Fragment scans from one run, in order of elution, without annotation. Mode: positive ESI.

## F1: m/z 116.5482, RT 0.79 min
[
#1 87.028 : 28
#2 96.995 : 12
#3 97.036 : 14
#4 98.980 : 7
#5 105.039 : 100
#6 112.989 : 12
#7 114.044 : 75
#8 115.007 : 23
#9 115.047 : 24
]

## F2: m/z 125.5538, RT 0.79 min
[
#1 84.957 : 14
#2 87.027 : 37
#3 88.955 : 10
#4 96.032 : 27
#5 105.039 : 20
#6 114.044 : 100
#7 115.016 : 11
#8 117.018 : 12
#9 117.048 : 13
#10 117.091 : 16
]

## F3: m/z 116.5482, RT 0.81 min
[
#1 87.025 : 3
#2 96.034 : 19
#3 99.086 : 11
#4 105.039 : 76
#5 108.047 : 13
#6 113.912 : 6
#7 114.045 : 100
#8 115.008 : 24
]

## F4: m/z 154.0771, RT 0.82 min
[
#1 87.030 : 1
#2 96.034 : 3
#3 105.039 : 12
#4 114.044 : 10
#5 115.007 : 2
#6 125.055 : 5
#7 133.018 : 3
#8 134.060 : 8
#9 151.029 : 4
#10 154.075 : 100
]

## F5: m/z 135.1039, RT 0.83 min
[
#1 77.062 : 8
#2 99.083 : 14
#3 117.044 : 4
#4 117.061 : 5
#5 117.091 : 100
#6 118.103 : 2
#7 118.137 : 4
#8 119.050 : 7
#9 125.033 : 6
#10 135.101 : 75
]

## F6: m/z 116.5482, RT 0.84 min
[
#1 96.034 : 11
#2 97.967 : 14
#3 99.084 : 17
#4 105.038 : 81
#5 105.055 : 14
#6 106.040 : 21
#7 108.042 : 15
#8 114.044 : 100
#9 114.993 : 15
#10 115.011 : 18
]

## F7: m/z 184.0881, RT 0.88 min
[
#1 87.028 : 11
#2 105.037 : 10
#3 117.038 : 64
#4 120.001 : 9
#5 126.044 : 100
#6 135.050 : 35
#7 144.027 : 10
#8 154.074 : 26
#9 162.010 : 9
#10 163.088 : 11
]

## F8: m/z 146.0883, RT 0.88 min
[
#1 108.061 : 8
#2 115.025 : 8
#3 117.040 : 8
#4 117.065 : 27
#5 118.061 : 22
#6 119.040 : 7
#7 133.035 : 7
#8 136.054 : 8
#9 137.054 : 8
#10 146.086 : 100
]

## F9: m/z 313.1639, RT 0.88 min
[
#1 137.038 : 4
#2 139.037 : 10
#3 154.075 : 20
#4 177.067 : 3
#5 179.064 : 5
#6 181.070 : 4
#7 197.074 : 9
#8 235.112 : 7
#9 293.154 : 100
#10 294.158 : 14
]

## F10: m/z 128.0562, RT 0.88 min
[
#1 87.027 : 42
#2 96.033 : 40
#3 105.038 : 43
#4 105.057 : 13
#5 107.035 : 14
#6 114.045 : 100
#7 115.009 : 19
#8 117.050 : 25
#9 126.057 : 32
]

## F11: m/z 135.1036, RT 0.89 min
[
#1 78.068 : 4
#2 87.028 : 7
#3 99.083 : 12
#4 111.968 : 6
#5 113.967 : 3
#6 117.091 : 100
#7 118.096 : 5
#8 125.049 : 7
#9 131.976 : 4
#10 135.101 : 70
]

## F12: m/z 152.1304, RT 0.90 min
[
#1 87.030 : 5
#2 96.033 : 9
#3 114.041 : 9
#4 117.092 : 42
#5 125.055 : 8
#6 133.016 : 6
#7 134.061 : 10
#8 135.102 : 100
#9 136.106 : 8
#10 152.128 : 7
]

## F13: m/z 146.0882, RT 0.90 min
[
#1 97.017 : 15
#2 99.030 : 23
#3 117.038 : 42
#4 117.067 : 80
#5 118.038 : 22
#6 125.056 : 24
#7 133.039 : 25
#8 135.051 : 43
#9 136.054 : 20
#10 146.084 : 100
]

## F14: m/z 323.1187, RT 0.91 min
[
#1 115.956 : 5
#2 148.994 : 10
#3 158.070 : 7
#4 166.995 : 6
#5 189.019 : 7
#6 189.123 : 9
#7 196.031 : 6
#8 205.016 : 13
#9 207.032 : 78
#10 323.114 : 100
]

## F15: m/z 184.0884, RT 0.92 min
[
#1 113.035 : 16
#2 117.038 : 41
#3 123.081 : 11
#4 126.044 : 100
#5 135.049 : 14
#6 144.031 : 11
#7 154.077 : 18
#8 173.055 : 10
#9 181.038 : 22
#10 184.087 : 84
]

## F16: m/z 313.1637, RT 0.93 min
[
#1 139.036 : 17
#2 154.074 : 20
#3 177.069 : 8
#4 179.067 : 7
#5 195.081 : 7
#6 197.078 : 9
#7 235.112 : 12
#8 293.153 : 100
#9 294.156 : 12
#10 295.159 : 7
]

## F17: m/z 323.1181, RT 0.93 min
[
#1 130.981 : 18
#2 189.023 : 14
#3 189.124 : 15
#4 205.015 : 18
#5 206.023 : 11
#6 207.032 : 58
#7 208.031 : 17
#8 220.048 : 10
#9 224.036 : 15
#10 323.117 : 100
]

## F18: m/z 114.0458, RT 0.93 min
[
#1 96.033 : 44
#2 105.039 : 100
]

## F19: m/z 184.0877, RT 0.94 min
[
#1 104.031 : 5
#2 117.037 : 5
#3 120.996 : 6
#4 126.044 : 100
#5 127.047 : 5
#6 135.049 : 14
#7 154.080 : 9
#8 155.066 : 9
#9 160.977 : 6
#10 184.086 : 63
]

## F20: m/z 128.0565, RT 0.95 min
[
#1 87.032 : 15
#2 96.033 : 27
#3 96.999 : 5
#4 105.039 : 100
#5 108.042 : 11
#6 114.046 : 86
#7 115.006 : 21
#8 117.091 : 6
#9 118.044 : 13
#10 123.051 : 13
]

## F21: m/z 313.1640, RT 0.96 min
[
#1 139.036 : 5
#2 154.076 : 39
#3 155.076 : 2
#4 179.067 : 6
#5 197.077 : 11
#6 235.114 : 7
#7 293.154 : 100
#8 294.158 : 11
#9 313.162 : 2
]

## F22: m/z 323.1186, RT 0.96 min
[
#1 115.075 : 14
#2 130.983 : 30
#3 153.049 : 13
#4 154.074 : 15
#5 178.061 : 14
#6 187.012 : 15
#7 205.019 : 25
#8 207.033 : 100
#9 224.032 : 14
#10 321.104 : 15
]

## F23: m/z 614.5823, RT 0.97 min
[
#1 125.049 : 24
#2 154.076 : 100
#3 285.099 : 24
#4 478.198 : 28
#5 498.988 : 21
#6 527.906 : 29
#7 547.540 : 63
#8 548.022 : 31
#9 548.042 : 29
#10 556.537 : 21
]

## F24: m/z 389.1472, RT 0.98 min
[
#1 137.040 : 7
#2 138.962 : 3
#3 174.987 : 3
#4 177.070 : 11
#5 195.079 : 7
#6 215.018 : 4
#7 235.112 : 18
#8 255.045 : 8
#9 293.154 : 100
#10 294.159 : 13
]

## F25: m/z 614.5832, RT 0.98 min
[
#1 154.077 : 88
#2 191.054 : 20
#3 293.073 : 21
#4 302.899 : 23
#5 319.941 : 20
#6 321.020 : 21
#7 340.999 : 19
#8 391.095 : 24
#9 502.510 : 23
#10 547.534 : 100
]

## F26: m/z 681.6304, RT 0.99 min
[
#1 154.076 : 100
#2 173.051 : 8
#3 207.052 : 7
#4 307.142 : 16
#5 308.149 : 8
#6 547.531 : 82
#7 548.034 : 34
#8 556.537 : 22
#9 557.039 : 13
#10 614.574 : 24
]

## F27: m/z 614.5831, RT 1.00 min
[
#1 154.071 : 100
#2 307.146 : 40
#3 320.893 : 34
#4 361.408 : 26
#5 405.418 : 29
#6 480.588 : 27
#7 547.527 : 83
#8 548.032 : 45
#9 548.532 : 39
#10 556.532 : 27
]

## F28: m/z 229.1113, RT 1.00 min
[
#1 86.113 : 10
#2 130.979 : 9
#3 133.043 : 14
#4 139.052 : 9
#5 148.991 : 14
#6 149.989 : 8
#7 161.048 : 11
#8 162.063 : 100
#9 171.010 : 10
#10 207.030 : 35
]

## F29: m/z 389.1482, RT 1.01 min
[
#1 177.072 : 13
#2 195.076 : 7
#3 197.003 : 10
#4 215.016 : 4
#5 235.112 : 15
#6 255.046 : 13
#7 273.061 : 10
#8 293.154 : 100
#9 294.159 : 18
#10 295.169 : 4
]

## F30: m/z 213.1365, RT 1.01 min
[
#1 108.062 : 13
#2 117.064 : 9
#3 135.053 : 11
#4 146.088 : 100
#5 147.089 : 16
#6 155.093 : 7
#7 164.098 : 15
#8 175.081 : 9
#9 177.115 : 7
#10 195.124 : 79
]

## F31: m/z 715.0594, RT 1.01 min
[
#1 314.852 : 22
#2 374.818 : 21
#3 410.844 : 29
#4 428.857 : 28
#5 446.861 : 50
#6 464.877 : 21
#7 484.968 : 30
#8 580.959 : 100
#9 581.954 : 28
#10 582.968 : 25
]

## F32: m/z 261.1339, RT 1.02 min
[
#1 145.956 : 2
#2 154.075 : 3
#3 165.011 : 3
#4 189.041 : 2
#5 209.077 : 3
#6 219.057 : 8
#7 237.068 : 17
#8 237.104 : 3
#9 259.119 : 2
#10 261.132 : 100
]

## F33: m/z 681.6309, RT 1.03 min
[
#1 154.075 : 100
#2 155.077 : 7
#3 191.060 : 11
#4 307.144 : 23
#5 507.504 : 7
#6 547.529 : 61
#7 548.026 : 22
#8 556.539 : 12
#9 557.034 : 11
#10 614.576 : 27
]

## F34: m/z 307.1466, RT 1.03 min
[
#1 154.075 : 78
#2 173.053 : 33
#3 173.077 : 24
#4 173.997 : 17
#5 181.073 : 20
#6 191.056 : 29
#7 207.051 : 27
#8 209.069 : 22
#9 267.120 : 17
#10 305.156 : 100
]

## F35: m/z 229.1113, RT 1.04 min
[
#1 133.042 : 31
#2 142.050 : 23
#3 146.994 : 13
#4 154.075 : 15
#5 162.034 : 15
#6 162.065 : 100
#7 164.063 : 19
#8 189.048 : 10
#9 205.015 : 22
#10 207.037 : 41
]

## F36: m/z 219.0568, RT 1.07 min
[
#1 105.039 : 4
#2 154.075 : 100
#3 189.044 : 4
#4 191.060 : 8
#5 209.071 : 13
#6 219.054 : 26
]

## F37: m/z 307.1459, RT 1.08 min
[
#1 154.076 : 23
#2 171.060 : 26
#3 191.061 : 51
#4 209.070 : 36
#5 221.039 : 23
#6 230.932 : 24
#7 267.104 : 26
#8 287.109 : 34
#9 305.162 : 100
#10 307.146 : 97
]

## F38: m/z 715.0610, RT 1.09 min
[
#1 368.885 : 16
#2 374.820 : 17
#3 392.833 : 14
#4 428.849 : 32
#5 446.865 : 30
#6 464.873 : 24
#7 466.962 : 19
#8 482.879 : 13
#9 580.961 : 100
#10 581.957 : 20
]

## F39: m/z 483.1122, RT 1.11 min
[
#1 252.946 : 10
#2 275.013 : 24
#3 293.021 : 28
#4 307.141 : 19
#5 321.015 : 49
#6 322.019 : 10
#7 347.010 : 13
#8 391.096 : 100
#9 392.097 : 14
#10 437.100 : 30
]

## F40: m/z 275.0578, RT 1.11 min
[
#1 139.036 : 23
#2 198.999 : 15
#3 215.013 : 15
#4 216.979 : 13
#5 234.956 : 21
#6 237.806 : 13
#7 252.965 : 21
#8 255.051 : 18
#9 257.044 : 100
#10 273.064 : 12
]

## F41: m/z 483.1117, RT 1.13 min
[
#1 275.011 : 10
#2 307.145 : 15
#3 321.018 : 26
#4 347.009 : 9
#5 363.099 : 11
#6 391.097 : 100
#7 392.097 : 18
#8 437.100 : 27
#9 454.908 : 10
#10 465.182 : 9
]

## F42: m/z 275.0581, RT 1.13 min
[
#1 198.931 : 34
#2 208.921 : 21
#3 217.010 : 33
#4 234.949 : 46
#5 252.959 : 45
#6 255.045 : 27
#7 257.042 : 100
#8 258.041 : 20
#9 273.058 : 32
#10 275.055 : 71
]

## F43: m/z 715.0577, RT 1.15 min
[
#1 374.825 : 16
#2 392.827 : 20
#3 410.844 : 27
#4 428.856 : 25
#5 446.863 : 30
#6 464.877 : 25
#7 484.964 : 23
#8 562.949 : 16
#9 580.961 : 100
#10 581.959 : 24
]

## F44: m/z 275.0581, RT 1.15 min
[
#1 139.034 : 44
#2 154.075 : 32
#3 157.085 : 28
#4 197.093 : 32
#5 198.956 : 30
#6 209.096 : 32
#7 234.947 : 61
#8 252.959 : 39
#9 255.063 : 29
#10 257.044 : 100
]

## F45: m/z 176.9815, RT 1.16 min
[
#1 97.988 : 10
#2 104.907 : 10
#3 125.002 : 27
#4 131.010 : 10
#5 152.005 : 13
#6 153.028 : 21
#7 156.072 : 37
#8 158.970 : 17
#9 173.045 : 12
#10 176.979 : 100
]

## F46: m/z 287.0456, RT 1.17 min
[
#1 101.062 : 8
#2 105.037 : 8
#3 154.076 : 100
#4 157.083 : 34
#5 241.034 : 30
#6 245.030 : 7
#7 259.046 : 16
#8 269.166 : 16
#9 273.055 : 8
#10 285.135 : 12
]

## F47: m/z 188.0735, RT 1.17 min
[
#1 117.070 : 11
#2 134.942 : 11
#3 138.995 : 13
#4 140.949 : 8
#5 145.087 : 14
#6 146.059 : 27
#7 170.063 : 26
#8 170.966 : 24
#9 188.070 : 100
]

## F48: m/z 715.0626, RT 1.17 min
[
#1 374.817 : 29
#2 388.982 : 29
#3 392.833 : 51
#4 410.844 : 38
#5 428.850 : 38
#6 446.863 : 40
#7 447.874 : 31
#8 464.871 : 29
#9 466.959 : 37
#10 580.961 : 100
]

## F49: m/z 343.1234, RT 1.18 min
[
#1 181.914 : 18
#2 207.148 : 17
#3 209.068 : 25
#4 227.036 : 79
#5 228.034 : 19
#6 229.046 : 22
#7 240.989 : 17
#8 302.871 : 15
#9 307.139 : 100
#10 343.120 : 22
]

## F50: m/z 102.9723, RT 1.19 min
[
#1 84.960 : 100
#2 88.023 : 19
#3 89.971 : 19
#4 90.000 : 13
#5 90.113 : 14
#6 97.030 : 31
#7 102.971 : 82
]

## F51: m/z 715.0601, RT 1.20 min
[
#1 374.829 : 23
#2 388.983 : 25
#3 392.830 : 33
#4 410.843 : 54
#5 428.850 : 43
#6 466.957 : 20
#7 482.892 : 25
#8 484.970 : 31
#9 580.964 : 100
#10 581.957 : 58
]

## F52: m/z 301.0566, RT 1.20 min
[
#1 160.058 : 27
#2 184.938 : 26
#3 197.004 : 33
#4 206.890 : 31
#5 215.018 : 50
#6 223.079 : 100
#7 235.126 : 27
#8 255.046 : 95
#9 273.020 : 26
#10 273.059 : 60
]

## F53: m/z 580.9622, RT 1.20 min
[
#1 332.869 : 66
#2 374.826 : 45
#3 393.830 : 47
#4 428.851 : 65
#5 446.130 : 41
#6 446.867 : 53
#7 447.863 : 52
#8 468.963 : 42
#9 484.970 : 100
#10 580.957 : 95
]

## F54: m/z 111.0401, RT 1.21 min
[
#1 90.528 : 100
#2 92.265 : 9
#3 97.034 : 25
#4 99.532 : 32
]

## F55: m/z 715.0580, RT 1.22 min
[
#1 314.863 : 13
#2 410.848 : 35
#3 428.860 : 14
#4 429.851 : 12
#5 446.863 : 22
#6 464.876 : 21
#7 465.877 : 11
#8 484.966 : 19
#9 580.960 : 100
#10 582.970 : 27
]

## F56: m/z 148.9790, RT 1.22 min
[
#1 84.961 : 100
#2 87.027 : 76
#3 96.033 : 48
#4 105.041 : 65
#5 114.043 : 52
#6 120.980 : 49
#7 122.129 : 63
#8 128.054 : 58
#9 132.007 : 75
#10 133.017 : 88
]

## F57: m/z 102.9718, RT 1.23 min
[
#1 79.016 : 22
#2 84.960 : 100
#3 98.013 : 25
#4 102.969 : 83
]

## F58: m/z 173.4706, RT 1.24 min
[
#1 96.032 : 6
#2 96.994 : 3
#3 124.975 : 5
#4 125.053 : 5
#5 133.978 : 3
#6 142.988 : 4
#7 150.015 : 12
#8 154.076 : 100
#9 156.960 : 5
#10 163.967 : 4
]

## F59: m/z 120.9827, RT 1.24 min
[
#1 84.960 : 100
#2 88.022 : 8
#3 102.970 : 89
#4 105.007 : 9
#5 109.055 : 11
#6 120.984 : 45
]

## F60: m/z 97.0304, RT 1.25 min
[
#1 79.000 : 100
]

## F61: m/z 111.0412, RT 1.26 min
[
#1 74.976 : 83
#2 87.004 : 70
#3 91.055 : 71
#4 97.026 : 100
]

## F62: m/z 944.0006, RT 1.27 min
[
#1 398.867 : 16
#2 488.930 : 15
#3 540.737 : 8
#4 595.081 : 31
#5 626.775 : 4
#6 666.896 : 23
#7 679.860 : 15
#8 768.178 : 9
#9 775.811 : 5
#10 944.007 : 100
]

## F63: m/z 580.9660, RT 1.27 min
[
#1 332.861 : 37
#2 356.810 : 38
#3 374.820 : 46
#4 386.894 : 29
#5 410.849 : 32
#6 428.847 : 70
#7 446.862 : 100
#8 464.880 : 38
#9 484.969 : 27
#10 527.517 : 27
]

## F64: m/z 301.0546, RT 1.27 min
[
#1 95.085 : 31
#2 195.124 : 30
#3 210.993 : 37
#4 215.021 : 100
#5 223.077 : 91
#6 248.893 : 32
#7 255.042 : 85
#8 263.902 : 34
#9 279.973 : 42
#10 283.035 : 60
]

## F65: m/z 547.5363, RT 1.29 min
[
#1 157.089 : 36
#2 280.005 : 37
#3 313.943 : 41
#4 328.961 : 31
#5 448.946 : 31
#6 456.815 : 34
#7 503.254 : 30
#8 511.878 : 36
#9 527.177 : 35
#10 547.535 : 100
]

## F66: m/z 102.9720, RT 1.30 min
[
#1 79.017 : 26
#2 83.037 : 16
#3 84.960 : 100
#4 88.023 : 36
#5 89.963 : 11
#6 93.041 : 5
#7 97.027 : 17
#8 98.995 : 4
]

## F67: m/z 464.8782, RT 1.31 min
[
#1 306.847 : 28
#2 320.886 : 23
#3 355.128 : 27
#4 368.880 : 23
#5 374.823 : 25
#6 392.838 : 36
#7 430.859 : 27
#8 437.863 : 27
#9 446.855 : 100
#10 464.876 : 84
]

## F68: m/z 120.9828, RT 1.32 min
[
#1 84.960 : 100
#2 84.988 : 4
#3 102.908 : 6
#4 102.970 : 59
#5 102.997 : 6
#6 110.038 : 5
#7 117.040 : 2
#8 120.983 : 12
]

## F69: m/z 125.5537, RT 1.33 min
[
#1 87.029 : 31
#2 96.034 : 35
#3 97.007 : 38
#4 102.971 : 32
#5 104.004 : 33
#6 105.041 : 100
#7 106.998 : 40
#8 107.973 : 67
#9 114.043 : 86
#10 115.044 : 31
]

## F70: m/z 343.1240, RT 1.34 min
[
#1 184.081 : 41
#2 207.097 : 31
#3 209.070 : 45
#4 225.037 : 35
#5 227.032 : 100
#6 243.843 : 36
#7 307.141 : 85
#8 308.153 : 45
#9 309.957 : 36
#10 315.077 : 30
]

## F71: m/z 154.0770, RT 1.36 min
[
#1 105.038 : 24
#2 114.045 : 24
#3 115.005 : 10
#4 119.036 : 6
#5 125.005 : 6
#6 125.055 : 9
#7 133.021 : 8
#8 144.028 : 7
#9 151.029 : 9
#10 154.076 : 100
]

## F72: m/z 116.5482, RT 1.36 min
[
#1 87.031 : 30
#2 96.033 : 32
#3 105.041 : 100
#4 114.044 : 58
]

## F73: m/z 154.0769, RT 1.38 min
[
#1 105.039 : 6
#2 107.031 : 6
#3 117.038 : 5
#4 125.002 : 8
#5 132.045 : 9
#6 134.058 : 9
#7 134.990 : 6
#8 141.048 : 5
#9 151.029 : 9
#10 154.075 : 100
]

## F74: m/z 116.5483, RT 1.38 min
[
#1 96.030 : 36
#2 97.992 : 23
#3 105.040 : 100
#4 109.039 : 42
#5 114.037 : 38
]

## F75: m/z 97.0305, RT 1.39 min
[
#1 97.010 : 100
]

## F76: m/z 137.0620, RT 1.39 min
[
#1 84.961 : 100
#2 96.032 : 26
#3 102.973 : 36
#4 105.041 : 57
#5 106.957 : 18
#6 114.043 : 90
#7 120.982 : 34
#8 123.037 : 31
#9 131.977 : 40
#10 133.017 : 34
]

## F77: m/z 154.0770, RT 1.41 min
[
#1 96.033 : 6
#2 105.038 : 12
#3 114.043 : 5
#4 125.053 : 10
#5 132.043 : 5
#6 133.017 : 5
#7 134.059 : 6
#8 144.028 : 17
#9 151.028 : 5
#10 154.076 : 100
]

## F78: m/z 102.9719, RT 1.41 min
[
#1 79.023 : 21
#2 84.961 : 100
#3 88.023 : 39
#4 97.026 : 16
#5 102.969 : 27
]

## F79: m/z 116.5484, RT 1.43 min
[
#1 105.040 : 100
#2 114.047 : 98
#3 115.007 : 32
]

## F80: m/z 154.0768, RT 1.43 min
[
#1 87.029 : 5
#2 105.041 : 9
#3 114.046 : 5
#4 119.037 : 7
#5 125.055 : 11
#6 132.042 : 10
#7 133.020 : 6
#8 134.060 : 4
#9 151.028 : 5
#10 154.075 : 100
]

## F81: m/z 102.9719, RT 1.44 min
[
#1 79.017 : 61
#2 84.961 : 100
#3 94.876 : 6
#4 99.023 : 7
#5 102.973 : 47
]

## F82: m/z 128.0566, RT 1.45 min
[
#1 87.025 : 22
#2 96.040 : 22
#3 97.992 : 22
#4 99.002 : 34
#5 105.039 : 100
#6 114.044 : 80
#7 115.008 : 67
#8 118.006 : 22
#9 118.026 : 27
#10 126.048 : 26
]

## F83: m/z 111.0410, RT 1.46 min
[
#1 88.024 : 100
#2 90.528 : 16
#3 97.027 : 27
#4 98.515 : 39
#5 99.532 : 83
#6 108.533 : 13
#7 108.685 : 4
]

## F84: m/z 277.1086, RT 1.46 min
[
#1 194.910 : 87
#2 234.952 : 74
#3 237.064 : 100
#4 248.944 : 81
#5 249.934 : 46
#6 251.930 : 46
#7 257.219 : 44
#8 259.072 : 41
#9 266.949 : 66
#10 269.915 : 45
]

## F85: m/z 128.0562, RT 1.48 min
[
#1 96.035 : 17
#2 99.005 : 20
#3 105.039 : 100
#4 105.079 : 12
#5 107.002 : 13
#6 114.045 : 38
#7 115.009 : 19
#8 117.046 : 12
#9 123.049 : 14
#10 126.051 : 17
]

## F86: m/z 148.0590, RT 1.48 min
[
#1 87.029 : 27
#2 97.012 : 28
#3 104.980 : 20
#4 112.018 : 25
#5 114.045 : 28
#6 117.040 : 32
#7 126.046 : 21
#8 133.016 : 18
#9 138.991 : 17
#10 139.050 : 100
]

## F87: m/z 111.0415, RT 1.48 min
[
#1 79.018 : 33
#2 88.022 : 100
#3 88.049 : 8
#4 97.027 : 24
]

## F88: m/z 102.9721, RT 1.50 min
[
#1 84.959 : 100
#2 85.100 : 7
#3 91.028 : 23
#4 97.030 : 46
#5 102.975 : 45
]

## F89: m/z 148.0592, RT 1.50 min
[
#1 84.959 : 13
#2 88.937 : 7
#3 105.037 : 3
#4 115.003 : 9
#5 117.049 : 12
#6 126.054 : 19
#7 128.054 : 5
#8 139.020 : 13
#9 139.052 : 100
#10 145.018 : 9
]

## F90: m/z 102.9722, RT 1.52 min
[
#1 79.017 : 14
#2 79.095 : 4
#3 84.960 : 100
#4 84.981 : 16
#5 88.071 : 5
#6 97.031 : 28
#7 102.973 : 58
]

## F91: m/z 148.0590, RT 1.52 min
[
#1 84.959 : 40
#2 88.017 : 54
#3 96.035 : 72
#4 105.040 : 58
#5 112.005 : 45
#6 114.051 : 92
#7 123.044 : 65
#8 126.063 : 67
#9 138.991 : 45
#10 139.052 : 100
]

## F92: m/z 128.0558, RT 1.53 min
[
#1 96.034 : 54
#2 96.996 : 12
#3 98.975 : 17
#4 105.038 : 67
#5 114.044 : 100
#6 114.146 : 5
#7 115.007 : 33
#8 116.002 : 28
#9 117.050 : 24
#10 124.990 : 21
]

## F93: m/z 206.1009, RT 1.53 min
[
#1 125.990 : 34
#2 126.046 : 55
#3 139.051 : 43
#4 148.060 : 100
#5 165.036 : 35
#6 172.970 : 47
#7 186.940 : 40
#8 186.973 : 36
#9 188.995 : 35
#10 189.094 : 34
]

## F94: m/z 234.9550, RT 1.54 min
[
#1 191.061 : 69
#2 198.930 : 27
#3 198.955 : 10
#4 207.029 : 24
#5 207.054 : 33
#6 209.074 : 47
#7 216.946 : 49
#8 219.054 : 96
#9 227.088 : 12
#10 234.953 : 100
]

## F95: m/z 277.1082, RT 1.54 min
[
#1 191.062 : 16
#2 194.908 : 7
#3 218.944 : 8
#4 219.056 : 21
#5 242.898 : 7
#6 252.968 : 19
#7 260.924 : 9
#8 266.952 : 13
#9 269.922 : 14
#10 277.105 : 100
]

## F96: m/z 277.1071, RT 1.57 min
[
#1 221.923 : 13
#2 230.934 : 13
#3 233.063 : 7
#4 234.946 : 14
#5 242.908 : 7
#6 248.943 : 15
#7 252.960 : 8
#8 257.972 : 6
#9 266.950 : 15
#10 277.106 : 100
]

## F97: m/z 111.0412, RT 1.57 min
[
#1 93.985 : 77
#2 97.028 : 20
#3 99.013 : 100
]

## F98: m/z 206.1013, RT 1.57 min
[
#1 96.996 : 17
#2 113.033 : 21
#3 133.980 : 18
#4 134.945 : 16
#5 138.110 : 23
#6 139.052 : 100
#7 148.058 : 18
#8 162.010 : 18
#9 172.967 : 22
#10 188.073 : 15
]

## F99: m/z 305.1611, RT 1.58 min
[
#1 115.075 : 78
#2 209.072 : 69
#3 211.067 : 100
#4 212.071 : 79
#5 222.889 : 72
#6 263.084 : 71
#7 274.923 : 65
#8 286.936 : 66
#9 296.168 : 70
#10 303.210 : 70
]

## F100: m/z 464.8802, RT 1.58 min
[
#1 157.124 : 29
#2 332.867 : 39
#3 350.881 : 45
#4 368.886 : 49
#5 374.824 : 54
#6 379.428 : 36
#7 392.833 : 37
#8 428.848 : 33
#9 446.864 : 75
#10 464.879 : 100
]

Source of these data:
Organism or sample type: Homo sapiens
Instrument: maXis
Preparation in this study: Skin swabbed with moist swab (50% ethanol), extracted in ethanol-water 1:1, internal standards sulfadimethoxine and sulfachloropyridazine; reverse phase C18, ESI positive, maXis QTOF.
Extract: ethanol-water 1:1
Method: C18 reverse phase, ESI positive, maXis
Material: facial skin swab
Clinical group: healthy
Project: Shiseido skin samples
